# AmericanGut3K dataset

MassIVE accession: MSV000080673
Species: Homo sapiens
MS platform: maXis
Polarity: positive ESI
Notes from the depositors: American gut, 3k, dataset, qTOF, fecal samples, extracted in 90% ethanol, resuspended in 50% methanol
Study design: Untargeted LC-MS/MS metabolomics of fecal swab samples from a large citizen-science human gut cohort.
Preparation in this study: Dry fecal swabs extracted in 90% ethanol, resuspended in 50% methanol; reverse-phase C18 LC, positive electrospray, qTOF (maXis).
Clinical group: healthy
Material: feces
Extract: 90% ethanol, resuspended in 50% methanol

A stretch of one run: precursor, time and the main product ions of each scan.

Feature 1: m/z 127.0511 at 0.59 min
|| ProductMz || norm. int. [%] ||
|| 79.9711 || 4 ||
|| 84.9600 || 59 ||
|| 110.0257 || 14 ||
|| 120.9841 || 4 ||
|| 127.0516 || 100 ||

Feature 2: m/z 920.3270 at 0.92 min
|| ProductMz || norm. int. [%] ||
|| 131.0066 || 4 ||
|| 174.0369 || 7 ||
|| 217.0573 || 3 ||
|| 226.0906 || 9 ||
|| 248.0752 || 100 ||
|| 249.0794 || 7 ||
|| 299.9045 || 4 ||
|| 358.1138 || 4 ||
|| 470.1602 || 6 ||
|| 473.1626 || 56 ||
|| 580.0610 || 3 ||
|| 582.6997 || 6 ||
|| 583.1992 || 3 ||
|| 800.9178 || 3 ||

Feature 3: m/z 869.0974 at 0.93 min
|| ProductMz || norm. int. [%] ||
|| 174.0351 || 15 ||
|| 226.0941 || 12 ||
|| 246.0560 || 6 ||
|| 248.0764 || 100 ||
|| 249.0812 || 24 ||
|| 270.0587 || 6 ||
|| 360.9375 || 7 ||
|| 489.0799 || 7 ||
|| 578.9504 || 5 ||
|| 620.7861 || 8 ||
|| 685.1806 || 7 ||
|| 709.1577 || 7 ||
|| 716.0675 || 7 ||
|| 758.5162 || 9 ||

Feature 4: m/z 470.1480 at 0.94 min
|| ProductMz || norm. int. [%] ||
|| 136.9258 || 8 ||
|| 174.0405 || 15 ||
|| 180.0218 || 12 ||
|| 195.0155 || 9 ||
|| 248.0755 || 100 ||
|| 311.0498 || 6 ||
|| 316.8375 || 7 ||
|| 354.9313 || 7 ||
|| 366.9650 || 7 ||
|| 370.1045 || 6 ||
|| 370.9531 || 7 ||
|| 372.1680 || 6 ||
|| 380.0344 || 9 ||
|| 383.4488 || 10 ||

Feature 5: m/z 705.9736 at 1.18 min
|| ProductMz || norm. int. [%] ||
|| 86.0959 || 10 ||
|| 125.0361 || 12 ||
|| 232.9892 || 8 ||
|| 495.2931 || 9 ||
|| 518.0027 || 10 ||
|| 549.6868 || 10 ||
|| 575.9111 || 8 ||
|| 603.0258 || 9 ||
|| 607.5077 || 10 ||
|| 626.8458 || 11 ||
|| 629.8942 || 10 ||
|| 643.9288 || 8 ||
|| 644.0073 || 100 ||
|| 705.9741 || 24 ||

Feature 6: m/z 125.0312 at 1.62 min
|| ProductMz || norm. int. [%] ||
|| 84.9601 || 100 ||
|| 102.9721 || 9 ||
|| 116.9787 || 12 ||

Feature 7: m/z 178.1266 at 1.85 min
|| ProductMz || norm. int. [%] ||
|| 84.9597 || 12 ||
|| 91.0562 || 19 ||
|| 116.0731 || 4 ||
|| 119.0523 || 20 ||
|| 158.9713 || 6 ||
|| 159.0028 || 7 ||
|| 161.0947 || 5 ||
|| 161.1301 || 5 ||
|| 172.9542 || 6 ||
|| 178.1232 || 100 ||

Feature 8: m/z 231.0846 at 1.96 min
|| ProductMz || norm. int. [%] ||
|| 116.0358 || 5 ||
|| 136.9383 || 5 ||
|| 169.1411 || 5 ||
|| 195.7930 || 4 ||
|| 197.0209 || 4 ||
|| 215.0907 || 3 ||
|| 231.0844 || 100 ||

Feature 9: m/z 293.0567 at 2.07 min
|| ProductMz || norm. int. [%] ||
|| 133.0197 || 12 ||
|| 167.9878 || 8 ||
|| 171.0331 || 9 ||
|| 177.0446 || 32 ||
|| 195.0569 || 11 ||
|| 202.0309 || 7 ||
|| 221.0699 || 40 ||
|| 222.0650 || 8 ||
|| 247.0474 || 68 ||
|| 248.0504 || 8 ||
|| 249.9229 || 9 ||
|| 265.0576 || 100 ||
|| 266.0592 || 9 ||
|| 293.0545 || 15 ||

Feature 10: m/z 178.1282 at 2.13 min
|| ProductMz || norm. int. [%] ||
|| 91.0007 || 17 ||
|| 91.0544 || 83 ||
|| 119.0513 || 100 ||
|| 120.0534 || 26 ||
|| 131.8571 || 20 ||
|| 132.0429 || 16 ||
|| 135.9507 || 25 ||
|| 146.0053 || 22 ||
|| 158.9636 || 21 ||
|| 159.0352 || 40 ||
|| 172.9529 || 15 ||

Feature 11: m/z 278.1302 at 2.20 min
|| ProductMz || norm. int. [%] ||
|| 116.0740 || 6 ||
|| 131.0040 || 3 ||
|| 136.0753 || 9 ||
|| 166.0874 || 4 ||
|| 198.9646 || 3 ||
|| 203.1079 || 4 ||
|| 236.1569 || 4 ||
|| 251.1611 || 4 ||
|| 257.9825 || 4 ||
|| 259.1172 || 100 ||
|| 260.1198 || 17 ||
|| 261.1193 || 5 ||
|| 266.9136 || 5 ||
|| 278.1268 || 35 ||

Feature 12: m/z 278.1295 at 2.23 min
|| ProductMz || norm. int. [%] ||
|| 136.0775 || 11 ||
|| 153.1048 || 8 ||
|| 180.1896 || 9 ||
|| 201.0934 || 10 ||
|| 204.0549 || 9 ||
|| 237.0124 || 8 ||
|| 243.0918 || 8 ||
|| 259.1153 || 100 ||
|| 260.1176 || 41 ||
|| 262.1068 || 9 ||
|| 262.1368 || 8 ||
|| 263.1043 || 14 ||
|| 265.1408 || 10 ||
|| 278.1259 || 68 ||

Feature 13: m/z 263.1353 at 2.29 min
|| ProductMz || norm. int. [%] ||
|| 114.0539 || 2 ||
|| 143.1027 || 2 ||
|| 173.9916 || 1 ||
|| 185.0399 || 2 ||
|| 198.0419 || 2 ||
|| 205.0501 || 2 ||
|| 226.9593 || 2 ||
|| 232.0090 || 2 ||
|| 253.0338 || 2 ||
|| 253.1221 || 2 ||
|| 254.0884 || 2 ||
|| 259.0984 || 2 ||
|| 261.1302 || 100 ||
|| 263.1380 || 37 ||

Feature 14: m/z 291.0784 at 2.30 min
|| ProductMz || norm. int. [%] ||
|| 121.0097 || 2 ||
|| 129.0715 || 2 ||
|| 133.0170 || 2 ||
|| 171.0335 || 2 ||
|| 180.1376 || 2 ||
|| 205.0384 || 2 ||
|| 214.0775 || 2 ||
|| 219.1710 || 2 ||
|| 221.0671 || 4 ||
|| 231.0843 || 17 ||
|| 249.0406 || 4 ||
|| 263.0601 || 2 ||
|| 265.1013 || 4 ||
|| 289.0896 || 100 ||

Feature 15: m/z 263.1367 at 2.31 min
|| ProductMz || norm. int. [%] ||
|| 82.9456 || 1 ||
|| 89.0595 || 1 ||
|| 261.1307 || 100 ||
|| 263.1343 || 25 ||

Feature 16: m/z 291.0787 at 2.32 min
|| ProductMz || norm. int. [%] ||
|| 95.9811 || 1 ||
|| 96.0323 || 1 ||
|| 115.0074 || 1 ||
|| 145.0173 || 2 ||
|| 159.0406 || 1 ||
|| 163.0273 || 1 ||
|| 177.0463 || 1 ||
|| 207.0500 || 1 ||
|| 231.0836 || 13 ||
|| 232.0867 || 4 ||
|| 251.0778 || 1 ||
|| 289.0309 || 2 ||
|| 289.0898 || 100 ||

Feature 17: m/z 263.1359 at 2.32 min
|| ProductMz || norm. int. [%] ||
|| 133.0905 || 2 ||
|| 155.0450 || 1 ||
|| 177.0411 || 1 ||
|| 228.1422 || 1 ||
|| 251.0291 || 1 ||
|| 261.1313 || 100 ||
|| 261.1928 || 1 ||
|| 263.1345 || 24 ||

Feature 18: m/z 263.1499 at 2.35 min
|| ProductMz || norm. int. [%] ||
|| 86.9098 || 6 ||
|| 87.0451 || 73 ||
|| 87.1149 || 6 ||
|| 122.0689 || 5 ||
|| 136.0746 || 5 ||
|| 162.0558 || 5 ||
|| 174.9976 || 6 ||
|| 186.0963 || 6 ||
|| 221.0668 || 9 ||
|| 244.0823 || 7 ||
|| 247.0833 || 5 ||
|| 253.0685 || 6 ||
|| 254.0286 || 9 ||
|| 261.1304 || 100 ||

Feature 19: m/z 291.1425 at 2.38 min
|| ProductMz || norm. int. [%] ||
|| 84.0839 || 11 ||
|| 97.0374 || 10 ||
|| 114.0564 || 8 ||
|| 116.0746 || 10 ||
|| 139.9846 || 9 ||
|| 175.1141 || 12 ||
|| 177.9758 || 10 ||
|| 187.0870 || 12 ||
|| 198.9673 || 9 ||
|| 203.0905 || 8 ||
|| 259.1157 || 36 ||
|| 270.1015 || 8 ||
|| 289.0918 || 19 ||
|| 291.1418 || 100 ||

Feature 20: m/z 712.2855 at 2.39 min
|| ProductMz || norm. int. [%] ||
|| 369.8931 || 10 ||
|| 384.2335 || 14 ||
|| 408.0158 || 11 ||
|| 426.1558 || 12 ||
|| 437.1665 || 10 ||
|| 495.1780 || 11 ||
|| 512.2056 || 11 ||
|| 513.2167 || 16 ||
|| 522.1973 || 18 ||
|| 540.2006 || 12 ||
|| 586.9026 || 11 ||
|| 622.0381 || 13 ||
|| 704.2684 || 12 ||
|| 712.2872 || 100 ||

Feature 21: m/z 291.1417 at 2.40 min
|| ProductMz || norm. int. [%] ||
|| 82.0752 || 6 ||
|| 142.0827 || 4 ||
|| 152.0578 || 5 ||
|| 155.0356 || 5 ||
|| 170.1066 || 5 ||
|| 196.0644 || 5 ||
|| 231.0428 || 6 ||
|| 236.9253 || 6 ||
|| 245.0075 || 4 ||
|| 259.1125 || 43 ||
|| 260.1217 || 5 ||
|| 275.0190 || 6 ||
|| 279.9252 || 5 ||
|| 291.1415 || 100 ||

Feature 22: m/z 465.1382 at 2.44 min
|| ProductMz || norm. int. [%] ||
|| 169.0734 || 5 ||
|| 177.0225 || 7 ||
|| 193.0488 || 5 ||
|| 196.0746 || 6 ||
|| 207.0209 || 5 ||
|| 227.1394 || 5 ||
|| 255.0549 || 6 ||
|| 263.2472 || 6 ||
|| 282.1264 || 5 ||
|| 283.1114 || 7 ||
|| 328.0728 || 6 ||
|| 366.0718 || 7 ||
|| 413.2191 || 6 ||
|| 465.1371 || 100 ||

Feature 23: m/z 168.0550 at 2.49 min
|| ProductMz || norm. int. [%] ||
|| 104.0309 || 3 ||
|| 117.0429 || 1 ||
|| 119.0041 || 2 ||
|| 124.0801 || 1 ||
|| 125.8379 || 1 ||
|| 126.0443 || 15 ||
|| 133.0310 || 2 ||
|| 135.0461 || 1 ||
|| 139.0510 || 13 ||
|| 145.0175 || 3 ||
|| 148.0576 || 5 ||
|| 159.0319 || 1 ||
|| 163.0275 || 3 ||
|| 168.0544 || 100 ||

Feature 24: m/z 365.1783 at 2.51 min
|| ProductMz || norm. int. [%] ||
|| 89.0595 || 3 ||
|| 145.0133 || 3 ||
|| 155.0031 || 2 ||
|| 173.0970 || 2 ||
|| 202.7848 || 3 ||
|| 239.0242 || 3 ||
|| 243.9413 || 3 ||
|| 251.0788 || 3 ||
|| 321.1209 || 5 ||
|| 327.1053 || 2 ||
|| 347.1697 || 36 ||
|| 348.1684 || 6 ||
|| 363.1639 || 33 ||
|| 365.1809 || 100 ||

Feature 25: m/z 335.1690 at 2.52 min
|| ProductMz || norm. int. [%] ||
|| 89.0631 || 2 ||
|| 275.1098 || 10 ||
|| 276.1196 || 2 ||
|| 287.1093 || 1 ||
|| 303.1407 || 15 ||
|| 304.1462 || 2 ||
|| 333.1167 || 100 ||
|| 335.1680 || 30 ||

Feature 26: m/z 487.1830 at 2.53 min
|| ProductMz || norm. int. [%] ||
|| 221.0459 || 8 ||
|| 249.0717 || 7 ||
|| 365.1459 || 17 ||
|| 393.2079 || 100 ||
|| 394.2166 || 11 ||
|| 394.4676 || 11 ||
|| 395.9618 || 7 ||
|| 407.1076 || 9 ||
|| 407.1955 || 12 ||
|| 409.1665 || 16 ||
|| 410.6870 || 8 ||
|| 423.2202 || 16 ||
|| 434.0819 || 10 ||
|| 466.1438 || 7 ||

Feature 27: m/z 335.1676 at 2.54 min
|| ProductMz || norm. int. [%] ||
|| 217.0824 || 4 ||
|| 228.1866 || 4 ||
|| 247.0819 || 4 ||
|| 247.1462 || 5 ||
|| 260.9209 || 4 ||
|| 267.0927 || 4 ||
|| 275.1119 || 17 ||
|| 285.0485 || 4 ||
|| 289.0376 || 7 ||
|| 303.1468 || 23 ||
|| 304.1445 || 14 ||
|| 330.1196 || 4 ||
|| 333.1136 || 100 ||
|| 335.1663 || 68 ||

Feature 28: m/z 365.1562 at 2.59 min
|| ProductMz || norm. int. [%] ||
|| 305.1574 || 12 ||
|| 306.1598 || 1 ||
|| 319.1342 || 1 ||
|| 363.1635 || 100 ||
|| 365.1586 || 35 ||

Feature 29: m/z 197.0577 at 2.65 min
|| ProductMz || norm. int. [%] ||
|| 91.0227 || 6 ||
|| 119.0373 || 6 ||
|| 124.0286 || 6 ||
|| 126.0403 || 7 ||
|| 138.0624 || 7 ||
|| 139.1704 || 7 ||
|| 141.0035 || 7 ||
|| 146.0402 || 10 ||
|| 148.0564 || 10 ||
|| 159.0465 || 5 ||
|| 168.0535 || 48 ||
|| 169.0539 || 5 ||
|| 177.0597 || 5 ||
|| 197.0587 || 100 ||

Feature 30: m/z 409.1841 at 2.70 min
|| ProductMz || norm. int. [%] ||
|| 231.0859 || 1 ||
|| 275.1122 || 2 ||
|| 305.1543 || 1 ||
|| 363.1646 || 2 ||
|| 407.1886 || 100 ||
|| 409.1853 || 39 ||

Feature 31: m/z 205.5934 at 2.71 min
|| ProductMz || norm. int. [%] ||
|| 100.9912 || 6 ||
|| 117.0387 || 10 ||
|| 119.0022 || 4 ||
|| 124.9913 || 7 ||
|| 126.0442 || 7 ||
|| 139.0535 || 27 ||
|| 145.0185 || 19 ||
|| 147.9321 || 3 ||
|| 161.0653 || 52 ||
|| 163.0282 || 10 ||
|| 183.0386 || 5 ||
|| 183.0785 || 100 ||
|| 189.0426 || 21 ||
|| 204.0859 || 4 ||

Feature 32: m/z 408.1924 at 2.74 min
|| ProductMz || norm. int. [%] ||
|| 349.1834 || 51 ||
|| 350.1880 || 11 ||
|| 408.1928 || 100 ||

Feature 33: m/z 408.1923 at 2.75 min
|| ProductMz || norm. int. [%] ||
|| 349.1826 || 54 ||
|| 350.1877 || 8 ||
|| 408.1914 || 100 ||

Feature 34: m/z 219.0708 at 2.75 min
|| ProductMz || norm. int. [%] ||
|| 113.0363 || 2 ||
|| 126.0448 || 7 ||
|| 133.0306 || 3 ||
|| 139.0521 || 9 ||
|| 146.0410 || 8 ||
|| 152.0587 || 5 ||
|| 155.0464 || 5 ||
|| 159.0480 || 8 ||
|| 161.0652 || 10 ||
|| 163.0276 || 3 ||
|| 168.0550 || 11 ||
|| 177.0592 || 4 ||
|| 190.0690 || 29 ||
|| 219.0706 || 100 ||

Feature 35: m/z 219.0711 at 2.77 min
|| ProductMz || norm. int. [%] ||
|| 126.0433 || 8 ||
|| 139.0538 || 6 ||
|| 145.0531 || 4 ||
|| 146.0427 || 6 ||
|| 148.0550 || 4 ||
|| 155.0478 || 6 ||
|| 159.0511 || 6 ||
|| 161.0646 || 6 ||
|| 168.0550 || 23 ||
|| 181.0639 || 3 ||
|| 190.0698 || 44 ||
|| 191.0709 || 3 ||
|| 207.0546 || 3 ||
|| 219.0702 || 100 ||

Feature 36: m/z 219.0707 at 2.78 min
|| ProductMz || norm. int. [%] ||
|| 119.0012 || 3 ||
|| 130.9374 || 3 ||
|| 133.0204 || 4 ||
|| 139.0512 || 3 ||
|| 146.0420 || 3 ||
|| 148.0556 || 6 ||
|| 159.0489 || 9 ||
|| 161.0722 || 4 ||
|| 168.0565 || 15 ||
|| 181.0598 || 7 ||
|| 190.0717 || 17 ||
|| 197.0562 || 3 ||
|| 207.0593 || 3 ||
|| 219.0705 || 100 ||

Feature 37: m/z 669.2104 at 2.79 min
|| ProductMz || norm. int. [%] ||
|| 103.0400 || 13 ||
|| 133.0879 || 6 ||
|| 156.0121 || 37 ||
|| 158.0076 || 7 ||
|| 179.0492 || 5 ||
|| 191.0891 || 8 ||
|| 235.1195 || 4 ||
|| 271.0321 || 100 ||
|| 272.0300 || 8 ||
|| 273.0296 || 5 ||
|| 353.1805 || 13 ||
|| 399.1891 || 53 ||
|| 400.1895 || 8 ||
|| 655.3270 || 5 ||

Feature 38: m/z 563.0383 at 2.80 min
|| ProductMz || norm. int. [%] ||
|| 89.0621 || 3 ||
|| 107.0879 || 3 ||
|| 153.0253 || 4 ||
|| 156.0126 || 5 ||
|| 189.0438 || 3 ||
|| 251.0608 || 4 ||
|| 271.0353 || 11 ||
|| 287.9595 || 3 ||
|| 293.0141 || 100 ||
|| 294.0218 || 21 ||
|| 295.0095 || 12 ||
|| 346.0147 || 3 ||
|| 351.1187 || 3 ||
|| 561.2151 || 4 ||

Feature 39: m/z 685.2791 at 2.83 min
|| ProductMz || norm. int. [%] ||
|| 87.0442 || 3 ||
|| 89.0609 || 20 ||
|| 133.0864 || 28 ||
|| 156.0093 || 5 ||
|| 177.1130 || 7 ||
|| 221.1404 || 3 ||
|| 265.1531 || 2 ||
|| 271.0304 || 9 ||
|| 352.3175 || 2 ||
|| 415.2549 || 100 ||
|| 416.2565 || 13 ||
|| 417.2591 || 3 ||
|| 478.1228 || 2 ||
|| 581.2164 || 2 ||

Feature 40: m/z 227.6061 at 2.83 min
|| ProductMz || norm. int. [%] ||
|| 119.0015 || 5 ||
|| 139.0509 || 22 ||
|| 145.0168 || 25 ||
|| 152.0618 || 5 ||
|| 161.0651 || 49 ||
|| 163.0273 || 29 ||
|| 173.0741 || 5 ||
|| 174.0755 || 11 ||
|| 181.0390 || 8 ||
|| 183.0789 || 54 ||
|| 189.0434 || 18 ||
|| 205.0920 || 100 ||
|| 207.0543 || 53 ||
|| 208.0551 || 5 ||

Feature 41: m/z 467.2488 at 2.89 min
|| ProductMz || norm. int. [%] ||
|| 349.1840 || 4 ||
|| 407.1890 || 18 ||
|| 408.1939 || 2 ||
|| 465.1938 || 100 ||
|| 467.2451 || 2 ||

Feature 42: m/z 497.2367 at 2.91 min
|| ProductMz || norm. int. [%] ||
|| 305.1579 || 1 ||
|| 393.2052 || 2 ||
|| 407.1876 || 1 ||
|| 451.2228 || 1 ||
|| 494.2201 || 1 ||
|| 495.2408 || 100 ||
|| 497.2364 || 78 ||

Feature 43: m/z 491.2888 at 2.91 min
|| ProductMz || norm. int. [%] ||
|| 89.0601 || 100 ||
|| 103.0400 || 54 ||
|| 133.0869 || 56 ||
|| 147.0690 || 18 ||
|| 175.0970 || 36 ||
|| 177.1128 || 23 ||
|| 191.0911 || 42 ||
|| 235.1197 || 19 ||
|| 455.2469 || 93 ||
|| 456.2545 || 25 ||
|| 459.2822 || 51 ||
|| 473.2596 || 59 ||
|| 474.2628 || 29 ||
|| 491.2932 || 26 ||

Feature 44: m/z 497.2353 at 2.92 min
|| ProductMz || norm. int. [%] ||
|| 275.1096 || 1 ||
|| 407.1843 || 1 ||
|| 451.2188 || 1 ||
|| 495.2409 || 100 ||
|| 497.2366 || 85 ||

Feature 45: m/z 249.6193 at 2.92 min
|| ProductMz || norm. int. [%] ||
|| 89.0601 || 4 ||
|| 145.0183 || 20 ||
|| 161.0657 || 19 ||
|| 163.0285 || 19 ||
|| 174.0742 || 5 ||
|| 183.0767 || 16 ||
|| 189.0417 || 20 ||
|| 196.0851 || 6 ||
|| 205.0899 || 33 ||
|| 207.0548 || 43 ||
|| 227.1043 || 100 ||
|| 228.1054 || 5 ||
|| 231.0580 || 6 ||
|| 233.0700 || 25 ||

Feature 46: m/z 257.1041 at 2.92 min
|| ProductMz || norm. int. [%] ||
|| 133.0837 || 10 ||
|| 138.0322 || 17 ||
|| 147.0389 || 34 ||
|| 158.9758 || 10 ||
|| 160.0497 || 17 ||
|| 160.9937 || 11 ||
|| 182.0620 || 21 ||
|| 183.0827 || 10 ||
|| 204.0691 || 13 ||
|| 205.0161 || 34 ||
|| 222.0157 || 12 ||
|| 235.0930 || 13 ||
|| 249.0438 || 21 ||
|| 257.1027 || 100 ||

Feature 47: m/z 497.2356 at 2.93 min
|| ProductMz || norm. int. [%] ||
|| 437.2360 || 10 ||
|| 438.2398 || 2 ||
|| 495.2410 || 100 ||
|| 497.2393 || 18 ||

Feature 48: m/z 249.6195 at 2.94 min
|| ProductMz || norm. int. [%] ||
|| 145.0181 || 23 ||
|| 148.0613 || 7 ||
|| 161.0660 || 44 ||
|| 163.0292 || 12 ||
|| 174.0727 || 11 ||
|| 181.0422 || 10 ||
|| 183.0797 || 25 ||
|| 189.0441 || 28 ||
|| 196.0849 || 16 ||
|| 205.0907 || 29 ||
|| 207.0557 || 38 ||
|| 225.0656 || 7 ||
|| 227.1041 || 100 ||
|| 233.0684 || 31 ||

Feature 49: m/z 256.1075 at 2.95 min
|| ProductMz || norm. int. [%] ||
|| 146.0402 || 12 ||
|| 147.0400 || 27 ||
|| 152.0638 || 14 ||
|| 155.0450 || 9 ||
|| 161.0641 || 40 ||
|| 181.0605 || 10 ||
|| 183.0807 || 14 ||
|| 189.0477 || 12 ||
|| 203.0692 || 18 ||
|| 205.0878 || 20 ||
|| 207.0486 || 14 ||
|| 234.0931 || 11 ||
|| 249.0465 || 11 ||
|| 256.1084 || 100 ||

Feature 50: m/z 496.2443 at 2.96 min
|| ProductMz || norm. int. [%] ||
|| 437.2360 || 54 ||
|| 438.2379 || 12 ||
|| 439.2432 || 3 ||
|| 496.2441 || 100 ||

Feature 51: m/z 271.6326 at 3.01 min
|| ProductMz || norm. int. [%] ||
|| 145.0180 || 17 ||
|| 161.0644 || 23 ||
|| 163.0281 || 13 ||
|| 174.0727 || 12 ||
|| 183.0782 || 19 ||
|| 189.0441 || 16 ||
|| 196.0854 || 13 ||
|| 205.0888 || 10 ||
|| 207.0559 || 26 ||
|| 218.0995 || 17 ||
|| 227.1052 || 34 ||
|| 233.0700 || 32 ||
|| 249.1180 || 100 ||
|| 251.0799 || 24 ||

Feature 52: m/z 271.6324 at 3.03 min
|| ProductMz || norm. int. [%] ||
|| 145.0186 || 13 ||
|| 161.0646 || 12 ||
|| 163.0284 || 8 ||
|| 174.0749 || 7 ||
|| 183.0783 || 17 ||
|| 189.0448 || 26 ||
|| 196.0869 || 7 ||
|| 205.0920 || 12 ||
|| 207.0542 || 31 ||
|| 218.0983 || 15 ||
|| 227.1046 || 34 ||
|| 233.0699 || 30 ||
|| 249.1172 || 100 ||
|| 251.0792 || 19 ||

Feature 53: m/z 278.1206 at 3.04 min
|| ProductMz || norm. int. [%] ||
|| 86.0975 || 17 ||
|| 89.0607 || 9 ||
|| 139.0537 || 11 ||
|| 147.0367 || 13 ||
|| 155.0456 || 7 ||
|| 159.0494 || 10 ||
|| 161.0623 || 10 ||
|| 168.0544 || 18 ||
|| 183.0781 || 30 ||
|| 196.0850 || 16 ||
|| 205.0899 || 15 ||
|| 227.1034 || 21 ||
|| 251.0791 || 13 ||
|| 278.1216 || 100 ||

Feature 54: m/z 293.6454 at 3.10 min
|| ProductMz || norm. int. [%] ||
|| 145.0182 || 31 ||
|| 161.0652 || 35 ||
|| 163.0276 || 19 ||
|| 183.0778 || 15 ||
|| 189.0444 || 22 ||
|| 196.0859 || 22 ||
|| 205.0911 || 14 ||
|| 207.0537 || 40 ||
|| 218.0987 || 20 ||
|| 233.0701 || 41 ||
|| 249.1166 || 33 ||
|| 251.0808 || 27 ||
|| 271.1304 || 100 ||
|| 277.0977 || 47 ||

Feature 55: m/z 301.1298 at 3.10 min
|| ProductMz || norm. int. [%] ||
|| 89.0610 || 38 ||
|| 138.0348 || 40 ||
|| 139.0342 || 30 ||
|| 146.0440 || 25 ||
|| 147.0378 || 66 ||
|| 181.0614 || 32 ||
|| 182.0611 || 33 ||
|| 204.0730 || 42 ||
|| 205.0167 || 31 ||
|| 207.0564 || 31 ||
|| 225.0863 || 28 ||
|| 249.0430 || 52 ||
|| 293.0699 || 28 ||
|| 301.1317 || 100 ||

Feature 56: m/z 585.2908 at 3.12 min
|| ProductMz || norm. int. [%] ||
|| 525.2882 || 12 ||
|| 526.2904 || 3 ||
|| 583.2939 || 100 ||
|| 585.2934 || 11 ||

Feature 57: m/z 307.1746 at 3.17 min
|| ProductMz || norm. int. [%] ||
|| 89.0592 || 100 ||
|| 90.0643 || 13 ||
|| 132.0672 || 7 ||
|| 133.0870 || 63 ||
|| 134.0890 || 14 ||
|| 144.0771 || 72 ||
|| 166.0901 || 44 ||
|| 177.1124 || 23 ||
|| 178.1149 || 11 ||
|| 188.1016 || 27 ||
|| 210.1185 || 18 ||
|| 221.1130 || 10 ||
|| 221.1388 || 29 ||
|| 264.1600 || 7 ||

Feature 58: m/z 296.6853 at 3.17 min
|| ProductMz || norm. int. [%] ||
|| 80.0555 || 19 ||
|| 87.0455 || 5 ||
|| 89.0602 || 100 ||
|| 90.0620 || 4 ||
|| 102.0689 || 20 ||
|| 111.0722 || 3 ||
|| 124.0818 || 30 ||
|| 133.0859 || 74 ||
|| 134.0890 || 7 ||
|| 146.0953 || 8 ||
|| 155.0987 || 20 ||
|| 177.1125 || 37 ||
|| 178.1174 || 5 ||
|| 221.1373 || 4 ||

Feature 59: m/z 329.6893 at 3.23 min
|| ProductMz || norm. int. [%] ||
|| 87.0444 || 5 ||
|| 89.0604 || 100 ||
|| 90.0628 || 7 ||
|| 133.0867 || 53 ||
|| 134.0894 || 8 ||
|| 144.0771 || 79 ||
|| 166.0914 || 61 ||
|| 173.0803 || 3 ||
|| 177.1126 || 33 ||
|| 188.1035 || 23 ||
|| 210.1146 || 8 ||
|| 211.1146 || 3 ||
|| 221.1389 || 9 ||
|| 329.6900 || 3 ||

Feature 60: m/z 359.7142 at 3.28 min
|| ProductMz || norm. int. [%] ||
|| 89.0604 || 100 ||
|| 133.0872 || 70 ||
|| 144.0781 || 57 ||
|| 166.0910 || 59 ||
|| 177.1118 || 29 ||
|| 188.1043 || 46 ||
|| 210.1167 || 22 ||
|| 221.1384 || 16 ||
|| 232.1306 || 14 ||
|| 233.0719 || 11 ||
|| 251.0804 || 12 ||
|| 254.1482 || 13 ||
|| 337.1721 || 13 ||
|| 351.2025 || 54 ||

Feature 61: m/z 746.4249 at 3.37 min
|| ProductMz || norm. int. [%] ||
|| 133.0856 || 2 ||
|| 742.4711 || 2 ||
|| 743.4060 || 2 ||
|| 743.4594 || 2 ||
|| 744.3783 || 1 ||
|| 746.4221 || 100 ||

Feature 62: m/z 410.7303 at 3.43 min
|| ProductMz || norm. int. [%] ||
|| 87.0440 || 21 ||
|| 89.0606 || 100 ||
|| 103.0400 || 62 ||
|| 133.0851 || 65 ||
|| 151.0680 || 21 ||
|| 166.0960 || 23 ||
|| 177.1123 || 18 ||
|| 188.1053 || 51 ||
|| 195.0889 || 20 ||
|| 210.1163 || 26 ||
|| 217.1038 || 27 ||
|| 232.1329 || 18 ||
|| 239.1173 || 28 ||
|| 261.1319 || 21 ||

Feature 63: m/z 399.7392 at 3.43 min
|| ProductMz || norm. int. [%] ||
|| 89.0607 || 81 ||
|| 103.0399 || 42 ||
|| 103.0768 || 11 ||
|| 124.0802 || 13 ||
|| 133.0857 || 100 ||
|| 147.0669 || 12 ||
|| 155.0965 || 11 ||
|| 166.0900 || 12 ||
|| 177.1117 || 40 ||
|| 199.1278 || 18 ||
|| 221.1394 || 14 ||
|| 243.1507 || 12 ||
|| 384.2377 || 26 ||
|| 398.1824 || 19 ||

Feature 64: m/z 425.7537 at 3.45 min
|| ProductMz || norm. int. [%] ||
|| 89.0601 || 100 ||
|| 133.0868 || 85 ||
|| 144.0774 || 25 ||
|| 166.0904 || 45 ||
|| 177.1122 || 37 ||
|| 188.1035 || 38 ||
|| 210.1159 || 29 ||
|| 221.1394 || 15 ||
|| 232.1304 || 26 ||
|| 254.1431 || 17 ||
|| 276.1569 || 10 ||
|| 406.2480 || 19 ||
|| 417.2406 || 59 ||
|| 417.7447 || 28 ||

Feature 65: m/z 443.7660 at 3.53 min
|| ProductMz || norm. int. [%] ||
|| 89.0603 || 100 ||
|| 103.0406 || 60 ||
|| 133.0856 || 93 ||
|| 144.0763 || 13 ||
|| 147.0636 || 20 ||
|| 155.0995 || 23 ||
|| 166.0880 || 19 ||
|| 168.1075 || 15 ||
|| 177.1129 || 55 ||
|| 199.1256 || 18 ||
|| 217.1105 || 16 ||
|| 221.1372 || 24 ||
|| 428.2657 || 38 ||
|| 436.7822 || 13 ||

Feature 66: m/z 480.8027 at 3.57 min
|| ProductMz || norm. int. [%] ||
|| 87.0451 || 12 ||
|| 89.0606 || 100 ||
|| 133.0857 || 99 ||
|| 144.0764 || 13 ||
|| 155.0989 || 15 ||
|| 166.0905 || 17 ||
|| 177.1120 || 56 ||
|| 188.1024 || 19 ||
|| 199.1260 || 22 ||
|| 210.1147 || 12 ||
|| 221.1391 || 35 ||
|| 232.1319 || 14 ||
|| 243.1520 || 15 ||
|| 479.2470 || 64 ||

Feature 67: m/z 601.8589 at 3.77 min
|| ProductMz || norm. int. [%] ||
|| 89.0607 || 84 ||
|| 133.0871 || 88 ||
|| 144.0763 || 15 ||
|| 177.1132 || 48 ||
|| 221.1391 || 23 ||
|| 232.1281 || 16 ||
|| 254.1420 || 14 ||
|| 590.8672 || 40 ||
|| 591.3713 || 35 ||
|| 593.3448 || 44 ||
|| 593.8488 || 35 ||
|| 599.3825 || 35 ||
|| 599.8824 || 21 ||
|| 601.8578 || 100 ||

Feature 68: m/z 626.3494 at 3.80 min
|| ProductMz || norm. int. [%] ||
|| 89.0601 || 16 ||
|| 133.0873 || 40 ||
|| 144.0774 || 16 ||
|| 177.1124 || 16 ||
|| 210.1172 || 12 ||
|| 232.1279 || 10 ||
|| 615.3593 || 31 ||
|| 615.8570 || 23 ||
|| 623.0331 || 72 ||
|| 623.3451 || 11 ||
|| 623.8738 || 60 ||
|| 624.0366 || 16 ||
|| 624.3745 || 46 ||
|| 626.3501 || 100 ||

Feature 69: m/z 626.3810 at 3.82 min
|| ProductMz || norm. int. [%] ||
|| 89.0606 || 77 ||
|| 124.0801 || 12 ||
|| 133.0858 || 100 ||
|| 155.0989 || 34 ||
|| 177.1126 || 72 ||
|| 199.1258 || 36 ||
|| 221.1404 || 58 ||
|| 243.1533 || 14 ||
|| 265.1652 || 19 ||
|| 615.3585 || 13 ||
|| 623.0327 || 73 ||
|| 623.8701 || 20 ||
|| 624.0334 || 21 ||
|| 624.3741 || 15 ||

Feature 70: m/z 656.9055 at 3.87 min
|| ProductMz || norm. int. [%] ||
|| 89.0616 || 77 ||
|| 103.0414 || 16 ||
|| 117.0924 || 13 ||
|| 124.0805 || 16 ||
|| 133.0866 || 100 ||
|| 155.0982 || 20 ||
|| 177.1122 || 45 ||
|| 199.1289 || 16 ||
|| 221.1414 || 15 ||
|| 243.1529 || 16 ||
|| 265.1732 || 15 ||
|| 317.7014 || 12 ||
|| 655.3486 || 18 ||
|| 656.9061 || 18 ||

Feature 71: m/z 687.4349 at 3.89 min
|| ProductMz || norm. int. [%] ||
|| 87.0464 || 23 ||
|| 89.0609 || 76 ||
|| 117.0902 || 12 ||
|| 131.0743 || 12 ||
|| 133.0853 || 100 ||
|| 155.0989 || 14 ||
|| 177.1129 || 37 ||
|| 677.4039 || 18 ||
|| 678.9232 || 40 ||
|| 679.4207 || 31 ||
|| 679.9237 || 19 ||
|| 681.4011 || 28 ||
|| 684.8541 || 14 ||
|| 687.4310 || 93 ||

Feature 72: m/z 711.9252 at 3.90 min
|| ProductMz || norm. int. [%] ||
|| 87.0451 || 10 ||
|| 89.0601 || 60 ||
|| 133.0857 || 57 ||
|| 144.0779 || 12 ||
|| 177.1119 || 28 ||
|| 221.1369 || 13 ||
|| 276.1583 || 9 ||
|| 700.9355 || 9 ||
|| 701.4402 || 18 ||
|| 703.4116 || 17 ||
|| 703.9199 || 11 ||
|| 709.4412 || 43 ||
|| 709.9548 || 29 ||
|| 711.9150 || 100 ||

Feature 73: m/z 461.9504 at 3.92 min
|| ProductMz || norm. int. [%] ||
|| 80.0550 || 15 ||
|| 87.0446 || 16 ||
|| 89.0611 || 89 ||
|| 102.0674 || 39 ||
|| 124.0808 || 24 ||
|| 133.0858 || 100 ||
|| 146.0950 || 27 ||
|| 155.0999 || 52 ||
|| 168.1069 || 11 ||
|| 177.1124 || 75 ||
|| 178.1198 || 14 ||
|| 199.1286 || 13 ||
|| 221.1378 || 15 ||
|| 460.1860 || 6 ||

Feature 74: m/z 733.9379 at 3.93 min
|| ProductMz || norm. int. [%] ||
|| 87.0410 || 15 ||
|| 89.0604 || 60 ||
|| 103.0433 || 13 ||
|| 133.0868 || 83 ||
|| 144.0739 || 20 ||
|| 177.1110 || 54 ||
|| 188.1004 || 14 ||
|| 221.1317 || 14 ||
|| 265.1638 || 16 ||
|| 722.9527 || 56 ||
|| 725.9393 || 24 ||
|| 731.4581 || 75 ||
|| 731.9728 || 59 ||
|| 733.9366 || 100 ||

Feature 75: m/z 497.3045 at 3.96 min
|| ProductMz || norm. int. [%] ||
|| 87.0453 || 15 ||
|| 89.0606 || 100 ||
|| 102.0673 || 17 ||
|| 133.0859 || 92 ||
|| 144.0776 || 19 ||
|| 146.0949 || 16 ||
|| 155.1000 || 31 ||
|| 166.0892 || 15 ||
|| 177.1119 || 60 ||
|| 178.1172 || 14 ||
|| 199.1290 || 19 ||
|| 215.1286 || 90 ||
|| 221.1395 || 28 ||
|| 479.2816 || 14 ||

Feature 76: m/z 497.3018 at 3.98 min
|| ProductMz || norm. int. [%] ||
|| 80.0555 || 32 ||
|| 87.0459 || 24 ||
|| 89.0598 || 100 ||
|| 102.0676 || 49 ||
|| 124.0803 || 18 ||
|| 131.0683 || 17 ||
|| 133.0867 || 84 ||
|| 155.0998 || 61 ||
|| 199.1269 || 20 ||
|| 215.1278 || 99 ||
|| 221.1385 || 29 ||
|| 259.1536 || 24 ||
|| 265.1672 || 19 ||
|| 479.2798 || 30 ||

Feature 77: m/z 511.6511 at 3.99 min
|| ProductMz || norm. int. [%] ||
|| 80.0558 || 33 ||
|| 89.0605 || 100 ||
|| 102.0686 || 18 ||
|| 124.0819 || 32 ||
|| 131.0730 || 19 ||
|| 133.0857 || 71 ||
|| 144.0785 || 31 ||
|| 155.0975 || 37 ||
|| 166.0898 || 31 ||
|| 177.1139 || 76 ||
|| 199.1266 || 27 ||
|| 215.1292 || 62 ||
|| 221.1402 || 49 ||
|| 479.2803 || 15 ||

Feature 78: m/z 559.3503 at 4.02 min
|| ProductMz || norm. int. [%] ||
|| 89.0600 || 16 ||
|| 133.0856 || 26 ||
|| 177.1123 || 10 ||
|| 215.1271 || 100 ||
|| 216.1356 || 18 ||
|| 221.1385 || 7 ||
|| 259.1511 || 10 ||
|| 303.1773 || 13 ||
|| 523.3141 || 18 ||
|| 524.3161 || 10 ||
|| 541.3173 || 31 ||
|| 542.3298 || 14 ||
|| 557.3061 || 10 ||
|| 559.3557 || 16 ||

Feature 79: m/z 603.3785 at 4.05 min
|| ProductMz || norm. int. [%] ||
|| 89.0615 || 8 ||
|| 125.0973 || 6 ||
|| 133.0872 || 15 ||
|| 177.1127 || 9 ||
|| 215.1286 || 100 ||
|| 216.1322 || 13 ||
|| 221.1362 || 4 ||
|| 259.1566 || 11 ||
|| 303.1814 || 9 ||
|| 347.2048 || 5 ||
|| 567.3404 || 13 ||
|| 568.3450 || 4 ||
|| 585.3466 || 18 ||
|| 603.3778 || 17 ||

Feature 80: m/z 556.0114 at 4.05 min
|| ProductMz || norm. int. [%] ||
|| 80.0562 || 12 ||
|| 87.0457 || 29 ||
|| 89.0614 || 60 ||
|| 102.0669 || 20 ||
|| 103.0379 || 16 ||
|| 133.0872 || 100 ||
|| 155.0985 || 18 ||
|| 166.0894 || 14 ||
|| 177.1137 || 55 ||
|| 188.1035 || 20 ||
|| 210.1173 || 12 ||
|| 215.1287 || 44 ||
|| 254.1426 || 13 ||
|| 265.1623 || 21 ||

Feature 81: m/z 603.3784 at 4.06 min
|| ProductMz || norm. int. [%] ||
|| 89.0609 || 7 ||
|| 133.0875 || 15 ||
|| 177.1123 || 7 ||
|| 215.1281 || 100 ||
|| 216.1321 || 12 ||
|| 221.1321 || 5 ||
|| 259.1530 || 18 ||
|| 303.1839 || 15 ||
|| 347.2099 || 8 ||
|| 567.3345 || 18 ||
|| 585.3497 || 27 ||
|| 586.3511 || 12 ||
|| 601.3176 || 6 ||
|| 603.3756 || 22 ||

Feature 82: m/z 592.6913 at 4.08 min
|| ProductMz || norm. int. [%] ||
|| 87.0452 || 17 ||
|| 89.0608 || 92 ||
|| 111.0759 || 12 ||
|| 124.0781 || 15 ||
|| 133.0860 || 100 ||
|| 144.0782 || 14 ||
|| 155.0981 || 20 ||
|| 166.0865 || 12 ||
|| 177.1132 || 63 ||
|| 199.1203 || 24 ||
|| 221.1373 || 43 ||
|| 345.1857 || 17 ||
|| 346.1825 || 14 ||
|| 470.2654 || 27 ||

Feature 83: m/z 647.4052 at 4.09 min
|| ProductMz || norm. int. [%] ||
|| 89.0610 || 14 ||
|| 125.0981 || 5 ||
|| 133.0849 || 9 ||
|| 177.1158 || 6 ||
|| 197.1210 || 10 ||
|| 215.1286 || 100 ||
|| 216.1322 || 12 ||
|| 241.1441 || 9 ||
|| 259.1530 || 12 ||
|| 303.1807 || 12 ||
|| 347.2045 || 7 ||
|| 611.3583 || 12 ||
|| 629.3707 || 11 ||
|| 647.4101 || 18 ||

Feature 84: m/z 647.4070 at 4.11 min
|| ProductMz || norm. int. [%] ||
|| 89.0624 || 7 ||
|| 92.8689 || 6 ||
|| 133.0882 || 6 ||
|| 215.1282 || 100 ||
|| 216.1316 || 12 ||
|| 241.1426 || 7 ||
|| 259.1498 || 12 ||
|| 260.1559 || 6 ||
|| 303.1758 || 14 ||
|| 304.1835 || 6 ||
|| 347.1949 || 8 ||
|| 611.3602 || 15 ||
|| 629.3767 || 26 ||
|| 647.4053 || 25 ||

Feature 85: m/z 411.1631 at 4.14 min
|| ProductMz || norm. int. [%] ||
|| 81.0736 || 12 ||
|| 89.0587 || 17 ||
|| 177.0247 || 15 ||
|| 198.9917 || 10 ||
|| 199.1279 || 24 ||
|| 209.1224 || 10 ||
|| 229.1406 || 11 ||
|| 330.1523 || 16 ||
|| 351.1476 || 27 ||
|| 352.1451 || 19 ||
|| 353.1579 || 17 ||
|| 388.0580 || 11 ||
|| 389.0565 || 12 ||
|| 411.1619 || 100 ||

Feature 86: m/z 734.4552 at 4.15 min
|| ProductMz || norm. int. [%] ||
|| 89.0597 || 11 ||
|| 125.0969 || 6 ||
|| 133.0868 || 21 ||
|| 177.1149 || 7 ||
|| 198.9821 || 4 ||
|| 215.1281 || 71 ||
|| 259.1551 || 19 ||
|| 303.1852 || 13 ||
|| 621.3806 || 4 ||
|| 699.4235 || 8 ||
|| 717.4229 || 17 ||
|| 718.4330 || 4 ||
|| 730.9464 || 4 ||
|| 734.4575 || 100 ||

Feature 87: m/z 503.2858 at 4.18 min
|| ProductMz || norm. int. [%] ||
|| 80.0558 || 42 ||
|| 87.0450 || 18 ||
|| 89.0601 || 45 ||
|| 124.0794 || 16 ||
|| 133.0871 || 47 ||
|| 146.0981 || 10 ||
|| 155.0991 || 22 ||
|| 175.1003 || 14 ||
|| 177.1132 || 51 ||
|| 221.1387 || 16 ||
|| 261.1275 || 11 ||
|| 265.1655 || 22 ||
|| 425.2415 || 9 ||
|| 503.2854 || 100 ||

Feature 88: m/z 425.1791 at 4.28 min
|| ProductMz || norm. int. [%] ||
|| 113.0237 || 7 ||
|| 117.0888 || 8 ||
|| 143.0899 || 9 ||
|| 163.1078 || 10 ||
|| 195.7666 || 7 ||
|| 199.1422 || 8 ||
|| 223.1270 || 7 ||
|| 299.1522 || 6 ||
|| 305.1322 || 10 ||
|| 323.1757 || 6 ||
|| 347.2103 || 7 ||
|| 365.1555 || 13 ||
|| 403.1388 || 7 ||
|| 425.1798 || 100 ||

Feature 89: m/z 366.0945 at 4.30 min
|| ProductMz || norm. int. [%] ||
|| 139.0408 || 9 ||
|| 163.1517 || 11 ||
|| 173.1067 || 12 ||
|| 228.1237 || 9 ||
|| 243.1542 || 14 ||
|| 252.0625 || 29 ||
|| 285.1056 || 10 ||
|| 307.1152 || 12 ||
|| 309.1207 || 9 ||
|| 320.0923 || 12 ||
|| 321.0470 || 11 ||
|| 334.1566 || 11 ||
|| 356.1189 || 13 ||
|| 366.0938 || 100 ||

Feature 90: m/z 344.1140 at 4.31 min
|| ProductMz || norm. int. [%] ||
|| 115.0405 || 11 ||
|| 118.8782 || 5 ||
|| 171.0095 || 9 ||
|| 180.1053 || 7 ||
|| 185.0247 || 8 ||
|| 186.0568 || 5 ||
|| 223.0968 || 7 ||
|| 230.0834 || 100 ||
|| 231.0679 || 53 ||
|| 232.0644 || 7 ||
|| 310.1543 || 6 ||
|| 326.1080 || 11 ||
|| 330.1948 || 6 ||
|| 339.1325 || 7 ||

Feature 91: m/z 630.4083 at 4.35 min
|| ProductMz || norm. int. [%] ||
|| 89.0618 || 24 ||
|| 133.0839 || 27 ||
|| 144.0779 || 11 ||
|| 177.1091 || 12 ||
|| 199.1329 || 100 ||
|| 200.1381 || 26 ||
|| 331.2090 || 16 ||
|| 332.2241 || 12 ||
|| 378.1592 || 13 ||
|| 387.1964 || 13 ||
|| 547.3419 || 19 ||
|| 562.9763 || 11 ||
|| 623.2075 || 16 ||
|| 628.3431 || 17 ||
